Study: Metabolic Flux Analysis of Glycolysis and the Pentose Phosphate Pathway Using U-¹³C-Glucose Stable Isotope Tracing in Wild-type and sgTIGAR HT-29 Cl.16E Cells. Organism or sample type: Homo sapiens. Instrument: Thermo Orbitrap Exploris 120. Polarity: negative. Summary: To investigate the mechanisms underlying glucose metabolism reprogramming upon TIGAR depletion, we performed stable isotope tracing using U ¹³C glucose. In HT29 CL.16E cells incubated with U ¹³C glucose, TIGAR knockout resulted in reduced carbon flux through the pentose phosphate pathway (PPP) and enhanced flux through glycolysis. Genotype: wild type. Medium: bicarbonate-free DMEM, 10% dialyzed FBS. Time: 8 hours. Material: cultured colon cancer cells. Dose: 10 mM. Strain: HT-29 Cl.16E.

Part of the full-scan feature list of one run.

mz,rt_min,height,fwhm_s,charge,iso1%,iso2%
133.027,5.39,3.5e5,2,-,-,-
347.036,5.39,3.5e5,2,-,-,-
158.939,5.39,2.7e5,6,-,-,-
292.067,5.39,2.0e6,2,-,-,-
115.921,5.39,8.7e5,4,-,-,-
334.024,5.39,7.3e5,3,-,-,-
311.038,5.39,6.8e5,2,-,-,-
312.042,5.39,6.6e5,2,-,-,-
143.976,5.39,4.8e5,2,-,-,-
315.052,5.39,3.5e5,2,-,-,-
99.926,5.39,2.9e5,5,-,-,-
74.016,5.39,2.3e5,1,-,-,-
294.993,5.39,2.2e5,3,-,-,-
293.070,5.40,1.6e6,3,-,-,-
294.073,5.40,7.4e5,3,1,22,-
309.032,5.40,6.6e5,2,1,25,-
313.045,5.40,5.2e5,2,-,-,-
145.983,5.40,3.3e5,2,-,-,-
314.048,5.40,3.3e5,2,-,-,-
316.055,5.40,2.3e5,2,-,-,-
248.969,5.40,1.9e5,2,-,-,-
265.033,5.40,1.6e6,3,-,-,-
331.014,5.40,6.9e5,2,1,21,-
333.020,5.40,6.2e5,2,-,-,-
125.965,5.40,4.2e5,2,-,-,-
144.979,5.40,3.3e5,2,-,-,-
87.009,5.40,3.2e5,5,-,-,-
127.972,5.40,3.1e5,2,-,-,-
491.050,5.40,2.8e5,2,-,-,-
284.054,5.40,2.6e5,2,-,-,-
488.040,5.40,2.1e5,2,-,-,-
100.934,5.40,1.4e6,1,-,-,-
335.027,5.40,5.5e5,2,-,-,-
337.034,5.40,3.8e5,2,1,34,-
336.030,5.40,3.8e5,3,-,-,-
490.046,5.40,2.3e5,2,-,-,-
84.939,5.40,2.3e5,4,-,-,-
489.043,5.40,2.2e5,2,-,-,-
307.115,5.41,1.6e6,3,1,15,-
154.012,5.41,3.2e5,4,-,-,-
492.053,5.41,1.9e5,2,-,-,-
272.054,5.41,2.3e5,2,-,-,-
157.022,5.41,2.0e5,4,-,-,-
134.895,5.42,6.3e5,2,-,-,-
233.069,5.42,3.8e5,2,1,13,27
219.015,5.42,4.5e5,2,-,-,-
220.018,5.42,4.3e5,2,-,-,-
239.025,5.42,2.4e5,5,-,-,-
238.022,5.42,2.1e5,5,-,-,-
221.021,5.42,1.9e5,2,-,-,-
655.282,5.43,8.0e5,3,-,-,-
217.008,5.43,7.1e5,2,1,13,-
154.062,5.43,4.3e5,1,1,10,-
280.104,5.43,4.1e5,3,1,14,-
236.015,5.43,4.1e5,5,1,16,-
632.204,5.43,2.9e5,3,1,24,-
644.245,5.43,7.1e5,3,1,17,-
647.255,5.43,6.7e5,3,-,-,-
357.104,5.43,5.6e5,3,1,14,-
328.045,5.43,3.7e5,2,1,30,-
653.275,5.43,3.3e5,3,-,-,-
323.029,5.43,2.0e5,3,-,-,-
194.906,5.44,1.3e6,3,-,-,-
116.929,5.44,8.2e5,3,-,-,-
154.062,5.44,6.0e5,5,1,7,-
310.077,5.45,5.8e5,2,1,10,-
135.040,5.45,1.3e6,2,-,-,-
239.040,5.45,2.1e5,8,1,10,-
194.906,5.46,1.3e6,2,-,-,-
243.062,5.46,4.6e5,2,1,10,5
257.078,5.46,3.3e5,2,1,15,-
284.033,5.48,2.5e5,4,-,-,-
116.929,5.48,8.8e5,2,-,-,-
334.126,5.50,7.8e5,3,1,13,-
116.973,5.50,2.7e5,5,-,-,-
190.063,5.51,2.5e5,2,1,10,-
188.056,5.51,2.1e5,2,1,10,-
78.959,5.51,2.2e5,2,-,-,-
305.023,5.52,4.3e5,8,-,-,-
387.026,5.52,3.4e5,7,1,12,-
143.991,5.53,5.9e5,6,-,-,-
91.050,5.53,3.5e5,4,-,-,-
73.030,5.53,3.3e5,2,-,-,-
223.020,5.53,2.9e5,7,-,-,-
410.987,5.53,2.2e5,7,1,11,-
116.929,5.53,9.3e5,5,-,-,-
194.906,5.54,1.4e6,5,-,-,-
174.041,5.54,1.3e6,2,1,7,-
176.047,5.54,4.1e5,2,1,17,-
73.030,5.55,2.0e6,1,-,-,-
75.036,5.55,8.4e5,1,-,-,-
174.016,5.56,4.5e5,1,-,-,-
171.006,5.56,3.8e5,1,-,-,-
239.115,5.56,3.1e5,2,1,10,-
290.065,5.57,3.2e5,5,-,-,-
120.029,5.57,1.7e6,2,-,-,-
121.033,5.57,1.5e6,2,-,-,-
201.026,5.57,1.5e6,13,-,-,-
75.036,5.57,1.3e6,2,-,-,-
76.040,5.57,1.0e6,2,-,-,-
74.033,5.57,8.9e5,2,-,-,-
99.009,5.57,7.8e5,2,-,-,-
343.091,5.57,6.9e5,1,-,-,-
193.026,5.57,5.1e5,1,-,-,-
101.015,5.57,2.2e5,2,-,-,-
258.038,5.58,9.2e5,2,1,20,-
134.895,5.58,8.3e5,5,-,-,-
174.016,5.58,6.9e5,1,-,-,-
243.028,5.58,3.2e5,1,-,-,-
134.047,5.58,2.9e5,3,-,-,-
194.030,5.58,2.8e5,2,-,-,-
216.945,5.58,2.1e5,2,-,-,-
261.048,5.58,1.9e5,1,-,-,-
273.942,5.58,6.7e5,1,-,-,-
112.052,5.58,5.1e5,11,-,-,-
658.064,5.58,3.3e5,3,1,52,-
649.582,5.58,2.4e5,3,2,39,-
628.056,5.59,1.4e6,2,-,-,-
203.087,5.59,1.3e6,1,-,-,-
639.093,5.59,1.1e6,3,-,-,-
168.989,5.59,4.8e5,9,-,-,-
723.104,5.59,4.0e5,3,1,36,-
646.072,5.59,2.8e5,2,-,-,-
696.091,5.59,2.3e5,1,-,-,-
956.633,5.59,2.3e5,1,-,-,-
690.072,5.59,2.2e5,2,-,-,-
959.642,5.59,2.0e5,2,-,-,-
645.569,5.59,1.9e5,2,-,-,-
610.088,5.59,1.9e6,2,-,-,-
309.055,5.59,1.5e6,2,2,44,-
634.076,5.59,1.3e6,2,-,-,-
640.096,5.59,1.1e6,2,-,-,-
635.080,5.59,9.3e5,3,-,-,-
644.109,5.59,8.2e5,3,1,24,-
111.020,5.59,7.5e5,2,-,-,-
719.043,5.59,7.4e5,2,1,39,18
697.095,5.59,6.7e5,2,1,51,53
310.059,5.59,6.3e5,2,2,58,-
714.026,5.59,5.7e5,1,-,-,-
302.533,5.59,5.1e5,2,-,-,-
692.079,5.59,4.0e5,2,-,-,-
91.050,5.59,4.0e5,8,-,-,-
158.939,5.59,3.4e5,2,-,-,-
308.052,5.59,3.3e5,2,-,-,-
634.578,5.59,3.3e5,3,1,66,-
147.021,5.59,3.3e5,1,-,-,-
576.112,5.59,3.2e5,2,-,-,-
499.064,5.59,3.1e5,2,-,-,-
705.999,5.59,2.6e5,1,-,-,-
689.068,5.59,2.4e5,1,-,-,-
695.088,5.59,2.3e5,2,-,-,-
712.019,5.59,2.3e5,1,-,-,-
112.023,5.59,2.1e5,2,-,-,-
113.027,5.59,2.1e5,2,-,-,-
640.598,5.59,2.0e5,3,-,-,-
633.073,5.59,1.5e6,2,-,-,-
507.090,5.59,5.9e5,2,-,-,-
308.554,5.59,3.3e5,2,-,-,-
306.045,5.59,2.9e5,2,-,-,-
657.060,5.59,2.5e5,2,-,-,-
571.095,5.59,2.4e5,2,-,-,-
711.016,5.59,2.3e5,1,-,-,-
502.074,5.59,2.3e5,2,-,-,-
642.605,5.59,2.3e5,2,1,58,-
92.034,5.59,2.2e5,11,-,-,-
154.781,5.59,2.0e5,2,-,-,-
93.021,5.59,2.0e5,2,-,-,-
78.959,5.60,9.6e5,3,-,-,-
201.071,5.60,8.2e5,2,1,23,28
306.547,5.60,6.3e5,2,-,-,-
305.042,5.60,4.9e5,2,-,-,-
305.544,5.60,4.3e5,2,-,-,-
637.588,5.60,3.7e5,2,-,-,-
203.023,5.60,3.3e5,15,-,-,-
272.926,5.60,3.2e5,1,-,-,-
657.075,5.60,2.9e5,3,-,-,-
629.059,5.60,2.9e5,2,1,42,-
673.082,5.60,2.7e5,1,-,-,-
652.057,5.60,2.7e5,2,-,-,-
641.601,5.60,2.6e5,3,-,-,-
648.579,5.60,2.6e5,3,2,73,-
639.595,5.60,2.4e5,3,-,-,-
265.043,5.60,2.4e5,2,-,-,-
684.052,5.60,2.2e5,2,-,-,-
632.070,5.60,2.2e5,2,-,-,-
74.025,5.60,2.1e5,4,-,-,-
958.139,5.60,1.9e5,2,-,-,-
966.622,5.60,1.9e5,2,2,89,-
172.001,5.60,1.3e6,1,-,-,-
104.034,5.60,8.9e5,2,-,-,-
196.895,5.60,8.8e5,1,-,-,-
663.082,5.60,4.8e5,4,1,52,-
112.012,5.60,4.0e5,3,-,-,-
180.900,5.60,3.8e5,1,-,-,-
196.036,5.60,3.6e5,2,-,-,-
113.015,5.60,3.4e5,1,-,-,-
168.981,5.60,3.2e5,2,-,-,-
193.903,5.60,3.0e5,1,-,-,-
718.087,5.60,2.9e5,3,-,-,-
969.131,5.60,2.0e5,2,2,85,-
145.014,5.61,1.3e6,2,-,-,-
111.009,5.61,1.2e6,2,-,-,-
102.028,5.61,1.2e6,2,-,-,-
147.021,5.61,9.3e5,1,-,-,-
231.062,5.61,8.9e5,1,-,-,-
103.031,5.61,7.8e5,2,-,-,-
195.033,5.61,6.5e5,3,-,-,-
105.038,5.61,6.5e5,2,-,-,-
149.028,5.61,5.2e5,2,-,-,-
130.087,5.61,3.5e5,31,-,-,-
745.085,5.61,3.3e5,4,-,-,-
150.031,5.61,3.2e5,2,-,-,-
148.024,5.61,3.1e5,2,-,-,-
136.892,5.61,2.6e5,2,-,-,-
740.068,5.61,2.2e5,2,-,-,-
167.046,5.61,2.0e5,1,-,-,-
83.025,5.61,1.9e5,16,-,-,-
217.003,5.61,4.7e5,19,-,-,-
135.021,5.61,3.0e5,2,-,-,-
146.966,5.62,9.6e5,1,-,-,-
116.929,5.62,8.5e5,4,-,-,-
308.076,5.62,7.7e5,3,-,-,-
154.062,5.62,2.6e5,4,-,-,-
306.069,5.62,2.3e5,2,-,-,-
379.086,5.62,2.3e5,4,2,50,-
194.906,5.63,1.4e6,4,-,-,-
300.049,5.63,4.6e5,3,1,8,-
272.883,5.63,1.9e5,4,-,-,-
146.966,5.63,1.7e6,3,-,-,-
223.020,5.63,2.5e5,4,-,-,-
319.064,5.64,6.2e5,2,-,-,-
143.991,5.64,5.0e5,3,-,-,-
305.023,5.64,3.3e5,4,1,9,-
387.026,5.64,2.6e5,4,-,-,-
320.068,5.64,2.6e5,2,-,-,-
116.973,5.64,2.4e5,4,-,-,-
318.061,5.64,1.1e6,2,-,-,-
149.037,5.65,4.0e5,1,-,-,-
131.026,5.65,5.3e5,1,-,-,-
151.043,5.65,4.4e5,1,-,-,-
149.037,5.66,1.4e6,1,-,-,-
354.031,5.66,2.7e5,2,1,8,-
78.959,5.67,1.3e6,2,-,-,-
168.043,5.67,9.5e5,2,1,6,-
133.033,5.67,4.8e5,2,-,-,-
250.046,5.67,2.5e5,2,-,-,-
195.906,5.67,2.4e5,5,-,-,-
131.026,5.67,1.2e6,2,-,-,-
151.043,5.67,8.9e5,2,-,-,-
150.040,5.67,5.6e5,2,-,-,-
152.047,5.67,5.5e5,2,-,-,-
134.036,5.67,3.5e5,2,-,-,-
132.029,5.67,3.5e5,2,-,-,-
133.014,5.68,1.0e6,5,1,11,-
282.958,5.68,4.2e5,1,-,-,-
136.024,5.68,2.8e5,2,-,-,-
85.029,5.68,2.5e5,2,-,-,-
234.029,5.68,4.4e5,2,-,-,-
112.012,5.68,3.6e5,2,-,-,-
238.910,5.68,2.0e5,1,-,-,-
304.061,5.68,2.0e5,1,-,-,-
193.026,5.68,1.6e6,4,-,-,-
431.029,5.68,1.3e6,1,-,-,-
426.013,5.68,1.2e6,1,1,17,-
202.969,5.68,1.0e6,1,-,-,-
111.009,5.68,9.1e5,2,-,-,-
453.018,5.68,6.3e5,2,-,-,-
232.013,5.68,4.5e5,1,-,-,-
168.981,5.68,4.1e5,1,-,-,-
216.985,5.68,3.6e5,1,-,-,-
192.023,5.68,2.0e5,2,-,-,-
87.009,5.68,1.9e5,2,-,-,-
393.108,5.69,6.1e5,2,-,-,-
178.922,5.69,3.2e5,1,-,-,-
550.995,5.69,2.7e5,2,-,-,-
280.062,5.69,8.7e5,2,-,-,-
232.902,5.69,5.7e5,5,-,-,-
275.045,5.69,4.2e5,2,-,-,-
618.786,5.69,3.2e5,4,-,-,-
532.829,5.69,2.5e5,7,-,-,-
244.040,5.69,2.2e5,2,-,-,-
330.879,5.70,7.0e5,4,-,-,-
397.890,5.70,6.0e5,4,-,-,-
298.858,5.70,5.1e5,5,-,-,-
160.930,5.70,4.7e5,3,-,-,-
203.082,5.70,4.7e5,1,-,-,-
300.909,5.70,2.9e5,4,-,-,-
428.856,5.70,2.7e5,4,-,-,-
420.868,5.70,2.5e5,4,-,-,-
258.926,5.70,2.0e5,6,-,-,-
296.882,5.70,1.9e5,4,-,-,-
80.963,5.70,1.2e6,3,-,-,-
586.854,5.70,9.0e5,3,-,-,-
610.800,5.70,4.2e5,5,-,-,-
85.004,5.70,3.1e5,11,-,-,-
521.983,5.70,3.0e5,2,-,-,-
527.000,5.70,2.9e5,4,-,-,-
902.766,5.70,2.8e5,3,-,-,-
452.802,5.70,2.4e5,4,-,-,-
196.891,5.70,2.4e5,2,-,-,-
782.808,5.70,2.1e5,2,-,-,-
345.009,5.71,1.3e6,5,-,-,-
196.951,5.71,1.3e6,4,-,-,-
684.831,5.71,3.6e5,4,-,-,-
434.852,5.71,3.0e5,7,-,-,-
534.805,5.71,8.1e5,4,-,-,-
318.920,5.71,4.7e5,4,-,-,-
676.745,5.71,4.0e5,3,-,-,-
826.771,5.71,3.6e5,4,-,-,-
338.989,5.71,3.3e5,5,-,-,-
804.217,5.71,3.1e5,3,-,-,-
450.838,5.71,3.0e5,7,-,-,-
606.883,5.71,2.6e5,4,-,-,-
634.745,5.71,2.2e5,3,-,-,-
412.882,5.72,1.8e6,5,-,-,-
488.877,5.72,1.5e6,4,-,-,-
412.870,5.72,1.4e6,5,1,14,16
202.932,5.72,6.3e5,4,-,-,-
260.939,5.72,5.8e5,4,-,-,-
556.786,5.72,5.2e5,4,-,-,-
120.032,5.72,3.9e5,4,-,-,-
554.779,5.72,3.8e5,4,-,-,-
178.960,5.72,3.5e5,3,-,-,-
652.756,5.72,3.4e5,3,-,-,-
458.810,5.72,2.9e5,4,-,-,-
203.087,5.72,1.9e6,4,-,-,-
296.895,5.72,1.0e6,5,-,-,-
416.843,5.72,7.0e5,4,-,-,-
706.813,5.72,4.9e5,3,-,-,-
608.836,5.72,4.4e5,3,-,-,-
732.722,5.72,2.7e5,4,-,-,-
195.951,5.72,2.3e5,4,-,-,-
474.813,5.72,2.3e5,4,-,-,-
418.883,5.72,2.3e5,5,-,-,-
254.913,5.73,1.5e6,2,-,-,-
201.071,5.73,1.3e6,4,-,-,-
510.859,5.73,5.8e5,5,-,-,-
179.884,5.73,3.6e5,6,-,-,-
352.861,5.73,3.1e5,3,-,-,-
774.722,5.73,2.5e5,3,-,-,-
548.815,5.73,2.4e5,5,-,-,-
296.869,5.73,2.3e5,3,-,-,-
654.764,5.73,4.3e5,5,-,-,-
279.949,5.73,3.0e5,4,-,-,-
203.074,5.73,3.0e5,3,-,-,-
356.862,5.73,2.9e5,4,-,-,-
188.953,5.73,2.1e5,5,-,-,-
804.790,5.73,3.0e5,4,-,-,-
518.845,5.73,2.8e5,4,-,-,-
619.827,5.73,2.6e5,2,-,-,-
237.902,5.73,2.1e5,2,-,-,-
434.864,5.74,1.9e6,6,-,-,-
336.887,5.74,1.7e6,8,-,-,-
532.841,5.74,1.3e6,7,-,-,-
174.947,5.74,1.0e6,6,-,-,-
728.795,5.74,4.8e5,5,-,-,-
679.806,5.74,2.4e5,3,-,-,-
197.895,5.75,1.9e6,5,1,15,-
234.029,5.75,1.0e6,2,-,-,-
113.016,5.75,3.6e5,7,-,-,-
547.077,5.75,2.7e5,1,-,-,-
191.020,5.75,1.9e6,4,1,12,-
545.071,5.75,5.6e5,2,-,-,-
540.054,5.75,3.3e5,2,-,-,-
196.036,5.75,3.0e5,6,-,-,-
193.026,5.76,1.3e6,2,1,19,-
152.986,5.76,8.3e5,2,-,-,-
194.900,5.76,8.0e5,7,-,-,-
630.818,5.76,8.9e5,5,-,-,-
195.033,5.76,4.6e5,4,-,-,-
322.045,5.76,4.5e5,2,-,-,-
848.754,5.76,3.0e5,3,-,-,-
592.820,5.76,2.0e5,4,-,-,-
616.150,5.77,1.2e6,2,1,24,-
622.170,5.77,1.2e6,2,1,61,-
621.167,5.77,1.0e6,2,-,-,-
618.157,5.77,9.8e5,2,1,51,-
136.024,5.77,9.1e5,1,-,-,-
265.148,5.77,4.6e5,5,-,-,-
750.777,5.77,4.3e5,5,-,-,-
327.061,5.77,3.5e5,2,1,28,-
202.969,5.77,2.2e5,4,-,-,-
88.040,5.77,2.2e5,9,-,-,-
135.021,5.77,1.7e6,1,-,-,-
613.140,5.77,1.7e6,2,1,31,8
391.075,5.77,1.4e6,2,1,8,-
301.125,5.77,1.3e6,2,-,-,-
397.095,5.77,1.0e6,2,1,40,-
290.088,5.77,9.5e5,2,1,16,-
293.098,5.77,7.0e5,2,-,-,-
318.877,5.77,6.8e5,8,-,-,-
627.187,5.77,6.1e5,2,-,-,-
628.190,5.77,5.7e5,2,-,-,-
117.010,5.77,5.5e5,1,-,-,-
620.163,5.77,5.4e5,2,-,-,-
198.893,5.77,4.9e5,7,-,-,-
299.118,5.77,3.7e5,2,-,-,-
169.985,5.77,2.0e5,3,-,-,-
456.846,5.78,6.6e5,5,-,-,-
652.800,5.78,6.4e5,5,-,-,-
